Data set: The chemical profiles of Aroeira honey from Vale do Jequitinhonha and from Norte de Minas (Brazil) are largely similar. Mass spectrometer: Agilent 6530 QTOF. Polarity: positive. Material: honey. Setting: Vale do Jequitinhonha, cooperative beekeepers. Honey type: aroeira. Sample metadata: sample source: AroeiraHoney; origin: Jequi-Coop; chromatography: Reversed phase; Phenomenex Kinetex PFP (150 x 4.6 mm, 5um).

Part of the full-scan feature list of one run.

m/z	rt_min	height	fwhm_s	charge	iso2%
405.165	8.38	1.7e3	10	-	-
272.186	8.38	1.4e3	7	-	-
304.129	8.39	3.6e3	3	-	-
267.118	8.39	2.8e3	4	-	-
161.059	8.39	1.7e3	14	-	-
327.133	8.39	1.7e3	5	-	-
275.109	8.39	1.2e3	5	-	-
363.113	8.39	1.2e3	4	-	-
924.014	8.39	1.1e3	9	-	-
319.127	8.39	2.0e3	6	-	-
120.951	8.39	1.4e3	8	-	-
149.057	8.40	2.1e3	5	-	-
393.297	8.40	2.0e3	17	-	-
123.115	8.40	1.3e3	14	-	-
150.090	8.41	1.7e3	5	-	-
355.186	8.42	4.5e3	4	1	-
261.125	8.42	1.9e3	7	-	-
185.107	8.42	1.8e3	14	-	-
329.175	8.42	1.8e3	3	-	-
279.158	8.42	1.4e3	5	-	-
199.086	8.42	1.3e3	4	-	-
152.900	8.42	1.1e3	5	-	-
231.118	8.42	1.1e3	4	-	-
289.094	8.43	1.5e3	4	-	-
245.095	8.43	1.4e3	5	-	-
179.069	8.43	1.4e3	20	-	-
110.008	8.44	2.8e3	17	-	-
321.128	8.44	2.3e3	4	-	-
400.149	8.44	2.0e3	5	-	-
349.092	8.44	1.4e3	5	-	-
509.175	8.44	1.3e3	5	1	-
333.177	8.44	1.5e3	5	-	-
194.117	8.44	1.1e3	10	-	-
225.109	8.45	1.8e3	3	-	-
283.174	8.45	1.8e3	6	-	-
141.958	8.45	1.5e3	31	-	-
389.136	8.45	1.3e3	4	-	-
449.186	8.45	1.1e3	9	-	-
499.142	8.46	3.2e3	4	1	-
135.044	8.46	2.6e3	5	-	-
507.265	8.47	2.0e3	4	1	-
225.111	8.47	1.9e3	3	-	-
333.141	8.47	1.4e3	3	-	-
376.102	8.47	1.3e3	7	-	-
264.122	8.47	1.2e3	16	-	-
217.102	8.47	1.2e3	10	-	-
334.106	8.48	1.3e3	17	-	-
137.059	8.49	3.0e3	6	-	-
116.070	8.49	2.7e3	4	-	-
329.171	8.49	2.0e3	9	-	-
116.930	8.49	1.4e3	7	-	-
445.795	8.49	1.8e3	29	-	-
318.114	8.49	1.6e3	4	-	-
245.098	8.49	1.4e3	4	-	-
252.120	8.49	1.2e3	7	-	-
111.045	8.49	1.2e3	7	-	-
279.134	8.50	2.1e3	4	-	-
439.151	8.50	1.8e3	3	-	-
211.088	8.50	1.7e3	4	-	-
362.160	8.50	1.4e3	6	-	-
136.075	8.50	1.1e3	8	-	-
244.941	8.51	1.8e3	50	-	-
230.097	8.51	1.6e3	3	-	-
127.038	8.51	1.5e3	22	-	-
118.917	8.52	3.4e3	19	-	-
337.138	8.52	2.2e3	5	-	-
287.110	8.52	2.0e3	3	-	-
151.073	8.52	1.3e3	5	-	-
133.099	8.52	1.2e3	3	-	-
463.167	8.52	1.2e3	5	-	-
241.096	8.53	2.0e3	5	-	-
171.092	8.53	1.3e3	6	-	-
170.996	8.53	1.3e3	18	-	-
210.111	8.54	2.0e3	4	-	-
320.186	8.54	1.8e3	5	-	-
128.049	8.54	1.7e3	8	-	-
263.139	8.54	1.1e3	5	-	-
140.956	8.54	1.1e3	9	-	-
169.075	8.55	3.2e3	3	-	-
149.058	8.55	1.9e3	16	-	-
342.153	8.55	1.8e3	8	-	-
214.088	8.55	1.8e3	4	-	-
303.141	8.55	1.7e3	4	-	-
122.967	8.55	1.6e3	12	-	-
324.146	8.55	3.6e3	5	-	-
135.079	8.56	2.0e3	5	-	-
479.165	8.56	2.0e3	4	-	-
217.099	8.56	1.2e3	7	-	-
161.105	8.57	3.4e3	5	-	-
162.108	8.57	1.2e3	8	-	-
145.121	8.57	1.1e3	5	-	-
301.002	8.57	1.1e3	6	-	-
158.081	8.58	1.1e3	5	-	-
447.134	8.59	4.7e3	4	-	-
116.057	8.59	2.7e3	4	-	-
127.053	8.59	2.3e3	4	-	-
294.995	8.59	1.9e3	4	-	-
651.225	8.59	1.4e3	3	-	-
449.191	8.59	1.3e3	7	-	-
551.229	8.59	1.1e3	4	-	-
341.022	8.59	1.1e3	3	-	-
469.117	8.60	1.9e3	3	-	-
294.991	8.60	1.8e3	4	-	-
161.076	8.60	1.3e3	4	-	-
466.192	8.60	1.3e3	6	-	-
475.132	8.60	1.2e3	3	-	-
387.150	8.60	1.2e3	3	-	-
241.092	8.60	1.2e3	5	-	-
141.055	8.60	1.1e3	4	-	-
375.154	8.60	3.2e3	6	-	-
425.141	8.60	2.6e3	3	-	-
444.185	8.60	1.6e3	3	-	-
481.180	8.60	1.2e3	4	-	-
359.123	8.60	1.2e3	9	-	-
216.978	8.61	1.2e3	7	-	-
121.064	8.62	2.8e3	5	-	-
465.188	8.62	2.4e3	8	-	-
103.054	8.62	1.7e3	5	-	-
533.219	8.62	1.5e3	6	1	-
376.099	8.63	2.0e3	8	-	-
244.098	8.63	1.6e3	3	-	-
151.075	8.63	1.6e3	5	-	-
369.152	8.64	3.5e3	5	1	-
275.048	8.64	2.7e3	14	-	-
247.109	8.64	1.5e3	5	-	-
333.147	8.64	1.3e3	4	-	-
415.092	8.64	1.1e3	5	-	-
315.153	8.65	1.6e3	8	-	-
265.023	8.65	1.5e3	13	-	-
114.091	8.66	2.4e3	16	-	-
406.138	8.66	2.1e3	5	1	-
279.159	8.66	1.5e3	8	-	-
297.028	8.66	1.4e3	6	-	-
340.164	8.66	1.3e3	5	-	-
158.995	8.66	1.2e3	5	-	-
158.154	8.66	1.1e3	16	-	-
280.143	8.66	2.0e3	5	-	-
431.184	8.67	2.0e3	4	-	-
287.105	8.67	1.9e3	15	-	-
293.150	8.67	1.6e3	3	-	-
327.133	8.67	1.1e3	3	-	-
405.165	8.68	3.6e3	6	1	-
431.179	8.68	2.0e3	7	-	-
403.152	8.68	1.2e3	6	-	-
149.094	8.68	1.1e3	5	-	-
201.123	8.68	1.1e3	4	-	-
419.313	8.68	1.1e3	10	-	-
365.108	8.69	1.4e3	3	-	-
313.171	8.69	1.2e3	6	-	-
114.055	8.69	1.1e3	4	-	-
162.054	8.70	1.8e3	5	-	-
127.039	8.70	1.5e3	8	-	-
267.120	8.70	1.2e3	4	-	-
167.033	8.70	1.1e3	12	-	-
209.116	8.70	1.1e3	6	-	-
256.107	8.71	2.8e3	5	-	-
320.185	8.71	1.6e3	6	-	-
286.115	8.71	1.2e3	4	-	-
225.110	8.71	1.3e3	9	-	-
122.968	8.71	1.1e3	15	-	-
275.146	8.72	5.1e3	7	1	-
118.917	8.72	2.6e3	16	-	-
158.060	8.72	2.3e3	5	-	-
109.028	8.72	1.5e3	14	-	-
186.146	8.72	1.5e3	4	-	-
373.182	8.73	3.8e3	6	1	-
211.086	8.74	2.9e3	4	-	-
271.108	8.74	2.8e3	6	-	-
365.171	8.74	1.2e3	5	-	-
319.127	8.75	1.3e3	8	-	-
333.147	8.75	1.2e3	3	-	-
107.072	8.76	3.0e3	37	-	-
149.061	8.76	1.9e3	4	-	-
246.147	8.76	1.9e3	4	-	-
263.139	8.76	1.7e3	6	-	-
217.101	8.76	1.1e3	7	-	-
391.284	8.77	2.3e3	12	-	-
389.179	8.77	1.7e3	5	-	-
445.795	8.77	1.6e3	23	-	-
108.081	8.77	1.5e3	22	-	-
349.097	8.77	1.2e3	11	-	-
136.111	8.77	1.1e3	5	-	-
499.142	8.78	4.4e3	3	-	-
334.109	8.78	1.9e3	13	-	-
126.967	8.78	1.6e3	16	-	-
299.105	8.78	1.5e3	4	-	-
355.070	8.78	1.4e3	4	-	-
347.123	8.79	4.3e3	25	1	-
279.156	8.79	1.3e3	3	-	-
111.044	8.79	1.1e3	12	-	-
151.112	8.80	1.5e3	6	-	-
449.190	8.80	1.4e3	5	-	-
283.108	8.80	1.1e3	12	-	-
370.188	8.81	1.1e3	5	-	-
155.154	8.82	3.1e3	12	-	-
244.940	8.82	1.8e3	19	-	-
149.058	8.82	1.7e3	4	-	-
422.228	8.82	1.5e3	4	-	-
211.145	8.82	1.4e3	6	-	-
376.195	8.82	1.2e3	4	-	-
123.116	8.82	2.6e3	3	-	-
243.090	8.82	2.5e3	3	-	-
169.122	8.82	2.2e3	4	-	-
465.184	8.82	1.3e3	7	-	-
387.144	8.83	1.9e3	6	-	-
204.069	8.83	1.7e3	2	-	-
279.067	8.83	1.4e3	3	-	-
104.106	8.83	1.1e3	17	-	-
235.024	8.84	1.8e3	3	-	-
255.113	8.84	1.6e3	9	-	-
315.155	8.84	1.5e3	12	-	-
209.115	8.85	3.4e3	8	1	-
210.960	8.85	1.5e3	7	-	-
359.126	8.85	1.4e3	6	-	-
266.979	8.85	1.3e3	5	-	-
943.995	8.85	1.2e3	10	-	-
681.221	8.85	1.1e3	5	-	-
403.071	8.86	4.7e3	5	1	-
300.977	8.86	3.5e3	6	-	-
253.027	8.86	2.7e3	6	-	-
345.147	8.86	2.5e3	5	-	-
223.000	8.86	2.1e3	7	-	-
365.107	8.86	1.8e3	7	-	-
193.018	8.86	1.7e3	7	-	-
356.083	8.86	1.6e3	3	-	-
359.131	8.86	1.6e3	8	-	-
263.021	8.86	1.4e3	9	-	-
613.114	8.86	1.3e3	4	-	-
154.045	8.86	1.3e3	3	-	-
345.041	8.86	1.3e3	15	-	-
347.083	8.86	1.2e3	13	-	-
261.129	8.86	1.2e3	6	-	-
136.075	8.87	5.3e3	5	-	-
607.107	8.87	5.3e3	4	1	-
208.989	8.87	4.8e3	7	-	-
369.082	8.87	4.2e3	4	1	33
254.950	8.87	4.2e3	6	-	-
425.054	8.87	4.1e3	4	1	-
431.067	8.87	3.5e3	5	1	-
156.032	8.87	3.3e3	5	-	-
623.074	8.87	2.5e3	4	-	-
407.138	8.87	2.3e3	5	1	-
583.132	8.87	2.2e3	5	1	-
207.029	8.87	2.0e3	6	-	-
538.136	8.87	1.9e3	4	-	-
256.948	8.87	1.9e3	5	-	-
107.049	8.87	1.9e3	11	-	-
827.116	8.87	1.7e3	4	1	-
275.125	8.87	1.7e3	3	-	-
357.115	8.87	1.6e3	4	-	-
206.036	8.87	1.3e3	5	-	-
363.079	8.87	1.3e3	3	-	-
133.028	8.87	1.2e3	5	-	-
589.116	8.87	1.2e3	3	-	-
205.030	8.87	4.8e3	6	-	-
425.050	8.87	4.5e3	5	1	-
225.032	8.87	3.1e3	5	-	-
188.038	8.87	2.9e3	4	-	-
805.132	8.87	2.8e3	4	1	-
569.146	8.87	2.6e3	5	1	-
321.095	8.87	2.5e3	4	-	-
401.075	8.87	2.2e3	6	-	-
162.035	8.87	2.1e3	3	-	-
307.150	8.87	2.0e3	8	-	-
360.105	8.87	2.0e3	5	-	-
589.195	8.87	1.9e3	4	-	-
176.039	8.87	1.9e3	5	-	-
193.015	8.87	1.8e3	5	-	-
102.506	8.87	1.8e3	5	-	-
501.045	8.87	1.7e3	4	-	-
389.167	8.87	1.7e3	5	-	-
160.990	8.87	1.6e3	5	-	-
192.993	8.87	1.5e3	5	-	-
397.112	8.87	1.5e3	3	-	-
833.130	8.87	1.2e3	4	-	-
349.097	8.87	1.2e3	4	-	-
404.070	8.87	1.2e3	5	-	-
629.092	8.88	3.7e3	4	1	-
118.980	8.88	3.5e3	7	-	-
393.297	8.88	2.6e3	14	1	-
449.076	8.88	2.4e3	5	-	-
290.128	8.88	2.3e3	4	-	-
287.110	8.88	2.0e3	14	-	-
414.165	8.88	1.9e3	5	-	-
455.152	8.88	1.6e3	5	-	-
240.976	8.88	1.3e3	12	-	-
355.128	8.89	2.7e3	3	-	-
147.983	8.89	1.9e3	7	-	-
275.132	8.89	1.4e3	3	-	-
354.142	8.89	1.2e3	4	-	-
267.063	8.89	1.2e3	9	-	-
135.043	8.90	4.8e3	7	-	-
115.054	8.90	1.8e3	6	-	-
415.184	8.90	1.4e3	5	-	-
226.954	8.90	1.4e3	7	-	-
148.989	8.90	1.2e3	8	-	-
152.982	8.90	1.2e3	11	-	-
513.154	8.91	1.9e3	5	-	-
195.091	8.91	1.7e3	3	-	-
327.134	8.91	1.6e3	6	-	-
267.119	8.92	4.7e3	5	-	-
175.122	8.92	2.6e3	3	-	-
239.116	8.92	1.8e3	4	-	-
305.146	8.92	1.8e3	4	-	-
513.160	8.92	1.6e3	6	-	-
143.072	8.93	3.2e3	4	-	-
170.070	8.93	1.8e3	5	-	-
333.144	8.93	1.7e3	4	-	-
343.130	8.93	1.5e3	8	-	-
293.099	8.93	3.6e3	5	1	-
123.096	8.93	1.6e3	7	-	-
106.064	8.94	4.7e3	4	-	-
120.080	8.94	3.5e3	4	-	-
116.070	8.94	1.5e3	6	-	-
299.102	8.95	4.4e3	4	-	-
327.201	8.95	3.3e3	4	1	-
105.069	8.95	2.6e3	9	-	-
149.057	8.95	1.7e3	6	-	-
118.042	8.95	1.6e3	5	-	-
141.957	8.95	1.5e3	42	-	-
122.068	8.95	1.2e3	10	-	-
281.099	8.95	1.2e3	6	-	-
123.079	8.96	2.1e3	6	-	-
108.056	8.96	1.7e3	4	-	-
118.040	8.96	1.4e3	3	-	-
189.023	8.96	1.3e3	3	-	-
365.153	8.96	1.2e3	5	-	-
245.137	8.97	2.2e3	6	-	-
119.048	8.97	1.5e3	11	-	-
450.245	8.97	1.5e3	4	-	-
219.050	8.97	1.2e3	5	-	-
161.059	8.97	1.2e3	6	-	-
118.064	8.98	5.3e3	5	-	-
151.074	8.98	4.5e3	4	-	-
117.058	8.98	4.4e3	9	-	-
409.151	8.98	1.5e3	5	-	-
206.117	8.98	1.1e3	3	-	-
351.134	8.98	2.9e3	4	1	-
109.100	8.98	2.0e3	7	-	-
104.049	8.98	1.6e3	6	-	-
128.048	8.99	3.0e3	5	-	-
240.940	8.99	2.9e3	157	-	-
325.070	8.99	1.1e3	4	-	-
153.127	9.00	4.9e3	5	-	-
135.116	9.00	4.9e3	5	-	-
451.212	9.00	4.8e3	2	-	-
107.080	9.00	2.6e3	3	-	-
218.116	9.00	2.2e3	7	-	-
263.072	9.00	1.8e3	4	-	-
453.211	9.00	1.5e3	3	-	-
209.083	9.00	1.5e3	5	-	-
461.240	9.00	1.4e3	4	-	-
247.094	9.00	1.3e3	6	-	-
228.130	9.00	1.3e3	4	-	-
365.104	9.00	1.1e3	5	-	-
597.295	9.00	1.1e3	3	-	-
259.119	9.00	1.1e3	4	-	-
245.134	9.01	3.1e3	9	-	-
257.124	9.01	2.8e3	5	-	-
195.156	9.01	2.5e3	4	-	-
435.233	9.01	2.2e3	3	-	-
387.163	9.01	1.1e3	5	-	-
437.234	9.01	1.1e3	3	-	-
239.125	9.02	3.8e3	4	1	-
261.110	9.02	2.7e3	4	-	-
207.033	9.02	1.3e3	14	-	-
136.116	9.02	1.3e3	12	-	-
179.106	9.02	1.1e3	3	-	-
305.155	9.02	1.1e3	6	-	-
225.109	9.03	3.5e3	8	-	-
221.116	9.03	2.5e3	3	-	-
274.105	9.03	1.9e3	8	-	-
303.104	9.03	1.5e3	4	-	-
265.024	9.03	1.5e3	22	-	-
133.100	9.03	1.4e3	4	-	-
255.111	9.03	1.4e3	7	-	-
259.113	9.03	1.1e3	8	-	-
127.005	9.03	1.1e3	6	-	-
107.072	9.03	3.1e3	8	-	-
126.967	9.03	1.2e3	4	-	-
333.143	9.04	4.8e3	4	1	-
336.108	9.04	1.1e3	5	-	-
108.079	9.05	1.3e3	13	-	-
331.129	9.05	1.2e3	12	-	-
359.158	9.05	1.2e3	10	-	-
363.161	9.06	3.0e3	5	-	-
329.169	9.06	2.2e3	13	-	-
257.129	9.06	1.8e3	5	-	-
315.156	9.06	1.2e3	10	-	-
353.302	9.06	1.2e3	13	-	-
387.153	9.06	1.2e3	4	-	-
152.903	9.06	1.1e3	16	-	-
179.069	9.06	1.1e3	3	-	-
299.102	9.07	5.0e3	3	1	-
263.139	9.07	2.4e3	7	-	-
114.091	9.07	2.1e3	16	-	-
107.085	9.07	1.6e3	4	-	-
149.059	9.07	1.5e3	6	-	-
315.151	9.07	1.2e3	3	-	-
134.892	9.07	1.2e3	14	-	-
